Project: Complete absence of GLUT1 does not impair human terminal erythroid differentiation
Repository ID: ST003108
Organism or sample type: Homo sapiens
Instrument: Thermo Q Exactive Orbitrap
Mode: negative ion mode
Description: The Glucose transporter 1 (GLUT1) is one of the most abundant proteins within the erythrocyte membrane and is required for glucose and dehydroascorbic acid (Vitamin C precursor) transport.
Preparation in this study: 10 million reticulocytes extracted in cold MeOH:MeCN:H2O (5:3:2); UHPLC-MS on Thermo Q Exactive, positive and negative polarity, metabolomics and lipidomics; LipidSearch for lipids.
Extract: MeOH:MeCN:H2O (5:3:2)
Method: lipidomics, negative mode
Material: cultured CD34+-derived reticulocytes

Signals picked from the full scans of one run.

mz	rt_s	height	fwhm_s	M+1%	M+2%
162.0662	60	4.7e4	33	-	-
198.1128	60	4.6e4	4	-	-
275.1649	60	4.6e4	4	-	-
242.1758	60	4.5e4	10	-	-
186.1127	60	4.4e4	22	-	-
193.1226	60	4.3e4	4	-	-
225.1239	60	4.2e4	31	-	-
168.1020	60	4.2e4	66	-	-
211.1446	60	4.1e4	31	-	-
180.1133	60	4.1e4	7	-	-
137.8906	60	4.1e4	28	-	-
157.0347	60	4.0e4	41	-	-
136.0505	60	3.9e4	39	-	-
397.1606	60	3.9e4	3	-	-
179.8560	60	3.8e4	37	-	-
227.1398	60	3.7e4	7	-	-
141.0657	60	3.7e4	52	-	-
469.1375	60	3.6e4	4	-	-
468.0555	60	3.6e4	4	-	-
184.0971	60	3.6e4	64	-	-
473.1556	60	3.6e4	4	-	-
224.1403	60	3.5e4	21	-	-
156.1019	60	3.4e4	11	-	-
231.1345	60	3.3e4	15	-	-
263.1514	60	3.3e4	24	-	-
262.1560	60	3.1e4	43	-	-
171.1130	60	3.1e4	64	-	-
284.1619	60	3.0e4	6	-	-
170.0813	60	3.0e4	45	-	-
341.1602	60	3.0e4	8	-	-
239.1399	60	3.0e4	8	-	-
275.1513	60	2.8e4	22	-	-
199.1082	60	2.8e4	37	-	-
465.0574	60	2.8e4	4	-	-
225.1603	60	2.3e4	13	-	-
150.0550	60	2.2e4	43	-	-
147.0664	60	2.1e4	28	-	-
219.1134	60	2.1e4	37	-	-
173.0813	60	2.0e4	62	-	-
175.0868	60	2.0e4	59	-	-
142.0861	60	1.9e4	44	-	-
377.2074	61	8.1e4	4	-	-
235.7248	61	7.3e4	4	-	-
425.0326	61	5.8e4	4	-	-
325.1658	61	4.5e4	5	-	-
220.8096	61	4.3e4	4	-	-
214.8510	61	4.2e4	28	-	-
186.1572	61	3.0e4	62	-	-
427.0274	61	2.6e4	4	-	-
219.0067	61	2.6e4	44	-	-
193.8540	61	2.1e4	20	-	-
226.9941	61	2.1e4	37	-	-
212.9100	61	1.9e4	30	-	-
174.1127	61	1.9e4	48	-	-
744.1399	61	1.9e4	58	-	-
318.9736	61	1.9e4	19	-	-
1176.1786	61	1.8e4	38	-	-
202.1078	61	1.8e4	44	-	-
216.1137	61	1.5e4	25	-	-
212.8490	62	8.2e4	36	-	-
182.8607	62	8.1e4	37	-	-
179.8593	62	7.9e4	36	-	-
236.1210	62	4.2e4	5	-	-
400.0100	62	2.8e4	4	-	-
593.1223	62	2.8e4	64	-	-
347.0146	62	1.3e5	3	15	-
235.1700	62	1.3e5	7	19	-
182.8558	62	7.2e4	36	-	-
965.1962	62	4.8e4	28	-	-
265.1442	62	3.7e4	5	-	-
208.8481	62	3.7e4	35	-	-
201.1489	62	3.1e4	2	-	-
213.9078	62	2.0e4	27	-	-
218.9580	62	1.3e4	10	-	-
235.9783	63	7.4e4	2	-	-
206.8501	63	5.1e4	35	-	-
166.9927	63	3.2e4	64	-	-
234.1578	63	1.6e4	27	-	-
240.8705	63	1.4e4	18	-	-
151.0753	63	3.4e4	8	-	-
353.1608	63	2.8e4	3	-	-
257.1506	63	2.0e4	26	-	-
295.1911	63	1.8e4	3	-	-
176.0919	63	1.4e4	6	-	-
154.0862	63	6.1e4	67	-	-
228.1237	63	2.1e4	57	-	-
209.0926	63	2.0e4	26	-	-
209.1177	63	1.4e4	12	-	-
174.9915	64	3.8e4	60	-	-
213.1239	64	1.9e4	26	-	-
270.1461	64	1.7e4	24	-	-
168.0768	64	1.6e4	16	-	-
145.0508	64	1.5e4	3	-	-
144.0556	64	1.4e4	21	-	-
337.1658	64	1.2e4	5	-	-
323.1861	64	2.1e4	4	-	-
893.1545	64	1.4e4	3	-	-
286.2027	65	1.4e4	2	-	-
257.1756	65	1.2e4	4	-	-
189.1025	65	1.1e4	6	-	-
167.1432	65	4.2e4	3	-	-
321.1320	65	4.1e4	3	-	-
179.1068	65	1.7e4	3	-	-
189.0773	65	1.5e4	15	-	-
139.0389	65	1.3e4	3	-	-
318.9738	65	1.3e4	2	-	-
251.1399	65	1.1e4	6	-	-
249.1354	65	1.1e4	6	-	-
287.1511	65	1.0e4	9	-	-
307.1915	66	4.5e4	4	-	-
154.0625	66	3.7e4	3	-	-
266.1035	66	3.1e4	3	-	-
182.0575	66	1.8e4	2	-	-
275.1512	66	1.4e4	10	-	-
263.1288	66	1.0e5	3	15	-
253.1083	66	1.5e4	3	-	-
241.1555	66	1.4e4	19	-	-
243.1963	66	1.1e4	4	-	-
217.0135	66	9.0e3	3	-	-
245.1503	67	1.2e4	6	-	-
198.1242	67	1.1e4	4	-	-
189.9788	67	1.0e4	4	-	-
179.0704	67	2.0e4	26	-	-
221.0815	67	1.5e4	24	-	-
289.1299	67	1.1e4	4	-	-
299.0264	67	1.0e4	2	-	-
269.1758	67	9.0e3	4	-	-
207.1384	68	3.9e4	3	-	-
307.1552	68	3.8e4	3	-	-
251.1650	68	3.6e4	4	-	-
301.1212	68	1.8e4	2	-	-
182.9205	68	1.0e4	6	-	-
417.2282	68	2.9e4	2	-	-
362.9699	68	8.0e4	3	-	-
296.9779	68	1.5e4	2	-	-
168.9884	68	1.3e4	5	-	-
134.0712	68	1.0e4	2	-	-
976.4855	69	2.8e4	4	58	-
137.0345	69	1.5e4	25	-	-
224.1287	69	1.3e4	3	-	-
235.1198	69	1.3e4	2	-	-
214.1444	69	1.2e4	6	-	-
1117.2109	69	1.2e4	4	-	-
253.1556	69	1.1e4	3	-	-
235.1447	69	1.0e4	7	-	-
170.0926	69	9.9e3	3	-	-
147.0665	69	9.3e3	3	-	-
235.1336	69	7.3e4	4	-	-
273.1352	69	9.6e3	6	-	-
489.2837	70	2.8e4	2	-	-
227.1075	70	2.2e4	4	-	-
443.2563	70	1.7e4	2	-	-
323.1866	70	1.4e4	4	-	-
166.0396	70	9.5e3	2	-	-
192.1023	70	9.2e3	4	-	-
297.1707	70	4.5e4	3	-	-
172.8292	70	2.0e4	20	-	-
267.1602	70	1.1e4	4	-	-
288.1816	70	1.0e4	5	-	-
154.1056	70	9.2e3	5	-	-
669.4011	70	6.4e4	5	49	-
238.1195	70	1.1e4	4	-	-
306.0766	71	1.6e5	8	11	-
227.1649	71	9.5e4	15	15	-
673.1868	71	7.5e4	3	34	-
180.1021	71	2.3e4	62	-	-
216.8533	71	1.1e4	8	-	-
393.9626	71	8.8e3	4	-	-
267.1141	71	2.9e4	3	-	-
168.8352	71	2.5e4	24	-	-
194.8531	71	1.9e4	17	-	-
325.1657	71	1.8e4	5	-	-
203.9040	71	1.4e4	14	-	-
163.8393	72	1.1e5	10	-	-
165.8363	72	9.5e4	9	-	-
241.1806	72	8.1e4	23	-	-
334.0829	72	6.0e4	3	-	-
333.0854	72	5.3e4	3	-	-
190.8585	72	4.8e4	15	-	-
299.1351	72	4.2e4	3	-	-
255.1004	72	3.4e4	4	-	-
167.8333	72	3.0e4	9	-	-
315.1129	72	2.9e4	3	-	-
196.8539	72	2.5e4	11	-	-
211.0974	72	1.8e4	10	-	-
182.0087	72	1.8e4	56	-	-
335.0800	72	1.7e4	2	-	-
214.1525	72	1.2e4	12	-	-
217.8778	72	1.1e4	3	-	-
499.2704	72	4.2e4	2	-	-
321.1297	72	4.0e4	3	-	-
157.3274	72	3.2e4	3	-	-
217.0476	72	2.7e4	5	-	-
212.9271	72	2.6e4	14	-	-
156.9167	72	2.3e4	3	-	-
146.8623	72	2.0e4	18	-	-
398.9818	72	1.7e4	19	-	-
337.2362	72	1.7e4	4	-	-
243.8992	72	1.5e4	4	-	-
347.0396	72	1.0e4	3	-	-
259.0224	73	2.5e4	10	-	-
328.0585	73	1.8e4	5	-	-
154.9272	73	1.3e4	12	-	-
246.1012	73	1.3e4	8	-	-
306.9566	73	1.2e4	4	-	-
253.1555	73	1.1e4	5	-	-
242.0514	73	3.0e4	5	-	-
305.1759	73	2.3e4	3	-	-
141.0100	73	1.6e4	12	-	-
594.1227	73	1.5e4	23	-	-
181.1226	73	1.5e4	11	-	-
242.1838	73	1.4e4	17	-	-
427.2334	73	1.3e4	2	-	-
141.0546	73	1.2e4	7	-	-
127.0000	73	1.1e4	3	-	-
345.1682	74	7.2e4	3	-	-
245.1181	74	4.0e4	3	-	-
305.0688	74	1.7e4	3	-	-
141.0215	74	1.7e4	12	-	-
365.0315	74	1.2e4	11	-	-
168.1132	74	1.1e4	5	-	-
448.3070	74	3.3e4	2	-	-
218.1672	74	2.6e4	3	-	-
267.1714	74	1.4e4	16	-	-
278.9813	74	1.4e4	5	-	-
195.0769	74	1.2e4	3	-	-
282.2520	74	1.2e4	4	-	-
182.1178	74	9.9e3	14	-	-
164.0203	75	4.2e4	57	-	-
409.2232	75	3.8e4	3	-	-
144.8652	75	2.3e4	26	-	-
387.0262	75	2.2e4	5	-	-
194.9549	75	1.6e4	14	-	-
411.1578	75	1.2e4	7	-	-
162.0186	75	1.1e4	13	-	-
282.9577	75	1.0e4	4	-	-
277.1445	75	5.2e4	3	-	-
170.8323	75	3.9e4	20	-	-
132.8666	75	1.3e4	8	-	-
381.0090	75	1.2e4	4	-	-
177.0773	75	1.0e4	3	-	-
215.0093	75	3.1e4	65	-	-
1117.2112	75	1.3e4	14	-	-
218.9579	75	1.2e4	14	-	-
224.1287	75	9.1e3	2	-	-
267.1140	76	5.7e4	2	-	-
345.1557	76	3.2e4	3	-	-
343.1762	76	1.6e4	2	-	-
239.1649	76	1.5e4	25	-	-
365.1969	76	6.6e4	2	-	-
265.1808	76	4.4e4	5	-	-
261.1499	76	4.0e4	3	-	-
287.1142	76	3.1e4	4	-	-
283.1916	76	2.4e4	26	-	-
364.2132	76	1.8e4	3	-	-
321.1708	76	1.6e4	2	-	-
269.1313	77	3.9e4	2	-	-
218.9986	77	1.3e4	13	-	-
201.1489	77	1.0e4	11	-	-
281.1758	77	5.1e4	3	-	-
237.9728	77	2.1e4	17	-	-
222.0767	77	1.8e4	3	-	-
391.1737	77	1.6e4	2	-	-
241.0718	77	1.3e4	5	-	-
238.1194	77	1.1e4	3	-	-
483.1515	77	1.1e4	4	-	-
151.0754	77	1.0e4	2	-	-
227.1075	77	9.0e3	2	-	-
285.2071	78	4.8e4	4	-	-
179.1069	78	2.9e4	3	-	-
335.1865	78	2.2e4	2	-	-
174.9537	78	1.7e4	26	-	-
373.1422	78	8.5e4	3	19	38
785.1726	78	4.4e4	2	-	-
279.1601	78	4.3e4	3	-	-
192.8559	78	2.4e4	23	-	-
237.1242	78	1.3e4	6	-	-
237.9779	78	1.2e4	4	-	-
241.1191	78	1.2e4	7	-	-
245.1502	78	1.1e4	9	-	-
166.9741	78	8.9e3	4	-	-
193.1590	79	4.7e4	3	-	-
313.2385	79	2.6e4	5	-	-
331.1527	79	2.4e4	3	-	-
894.1561	79	1.2e4	9	-	-
269.1760	79	1.1e4	11	-	-
273.1351	79	9.9e3	8	-	-
166.0625	79	1.5e5	3	8	-
151.0389	79	6.0e4	3	-	-
469.2442	79	2.5e4	2	-	-
205.1591	79	2.4e4	4	-	-
323.1863	79	1.2e4	5	-	-
141.0545	79	1.1e4	9	-	-
180.1133	79	1.1e4	5	-	-
475.2006	79	9.7e4	2	-	-
167.0704	79	3.0e4	4	-	-
319.1915	79	1.5e4	5	-	-
407.2801	79	1.2e4	4	-	-
237.1493	79	1.2e4	5	-	-
244.1553	79	1.0e4	9	-	-
201.0344	79	9.6e3	6	-	-
197.0814	79	9.0e3	4	-	-
448.3068	80	6.2e4	2	-	-
243.1963	80	5.3e4	4	-	-
246.1247	80	1.1e4	6	-	-
427.2336	80	6.5e4	2	-	-
487.2550	80	5.8e4	2	-	-
875.1450	80	1.5e4	24	82	-
610.3357	80	1.0e4	4	-	-
490.2294	81	2.1e4	2	-	-
288.1817	81	1.3e4	14	-	-
162.9388	81	1.1e4	7	-	-
182.9495	81	1.1e4	6	-	-
192.0659	81	1.1e4	5	-	-
232.1089	81	9.6e3	6	-	-
243.1600	81	1.6e5	3	16	-
271.1190	81	1.8e4	4	-	-
219.1387	81	1.8e4	2	-	-
395.2436	81	1.6e4	11	-	-
325.1639	81	1.4e4	4	-	-
167.0897	81	1.1e4	9	-	-
168.1132	81	1.1e4	3	-	-
495.2600	82	9.1e4	3	32	-
349.2021	82	6.5e4	3	-	-
289.1297	82	5.3e4	3	-	-
267.1967	82	3.1e4	3	-	-
207.1021	82	2.3e4	3	-	-
201.0763	82	1.0e4	4	-	-
383.2076	82	1.1e5	2	19	-
291.1603	82	1.0e5	4	20	-
394.9757	82	1.8e4	5	-	-
237.9739	82	1.7e4	7	-	-
175.0756	82	1.5e4	2	-	-
201.0152	82	1.3e4	24	-	-
171.0766	82	1.1e4	4	-	-
297.0470	83	5.9e4	35	-	-
343.1402	83	3.3e4	3	-	-
376.0757	83	2.6e4	2	-	-
207.1384	83	2.3e4	11	-	-
235.9609	83	1.4e4	23	-	-
297.2071	83	1.1e4	8	-	-
252.1352	83	1.0e4	12	-	-
199.1154	83	1.3e5	3	-	-
295.1088	83	6.1e4	2	-	-
215.1647	83	3.8e4	6	-	-
333.2074	83	2.0e4	3	-	-
257.1395	83	1.2e4	5	-	-
411.2389	84	1.4e5	3	22	-
283.1106	84	7.1e4	2	-	-
227.1285	84	1.6e4	26	-	-
298.0465	84	1.1e4	4	-	-
216.1236	84	2.7e4	62	-	-
148.0756	84	2.6e4	26	-	-
286.1662	84	1.6e4	26	-	-
159.0138	84	1.3e4	8	-	-
327.1814	84	1.2e4	2	-	-
235.9638	84	1.1e4	4	-	-
191.1070	85	1.1e5	3	-	-
190.9852	85	3.0e4	43	-	-
257.2395	85	1.9e4	59	-	-
477.2131	85	1.3e4	11	-	-
248.0797	85	9.6e4	6	30	-
497.1675	85	7.6e4	6	30	-
208.9496	85	4.3e4	45	-	-
417.1919	85	3.1e4	9	-	-
697.1775	85	3.1e4	2	-	-
490.2293	85	2.2e4	2	-	-
227.0217	85	2.1e4	2	-	-
371.2438	85	1.5e4	5	-	-
251.1288	85	1.3e4	7	-	-
145.0971	85	1.2e4	5	-	-
815.1786	85	1.0e4	3	-	-
412.9664	85	1.6e5	2	-	-
236.9767	85	1.2e5	46	-	-
306.0766	85	1.1e5	3	-	-
846.4221	85	9.2e4	3	46	15
269.2122	85	7.9e4	67	-	-
539.3380	85	4.5e4	2	36	-
279.2330	85	3.0e4	37	-	-
271.9406	85	2.5e4	13	-	-
132.9950	85	2.2e4	2	-	-
346.9747	85	2.0e4	2	-	-
893.1551	85	1.5e4	16	-	-
192.9807	85	1.4e4	16	-	-
168.9884	85	1.4e4	10	-	-
211.9187	85	1.4e4	12	-	-
445.1867	86	7.4e4	3	-	-
249.1858	86	6.6e4	5	19	-
168.0017	86	3.2e4	15	-	-
267.1603	86	1.6e4	8	-	-
175.9615	86	1.5e4	24	-	-
314.0784	86	1.2e4	9	-	-
299.0264	86	1.1e4	13	-	-
199.0789	86	1.5e5	2	11	8
247.1004	86	7.5e4	2	-	-
353.1556	86	6.7e4	2	-	-
349.2020	86	6.7e4	3	-	-
380.1746	86	6.2e4	3	-	-
633.3105	86	4.6e4	2	-	-
243.9529	86	2.7e4	23	-	-
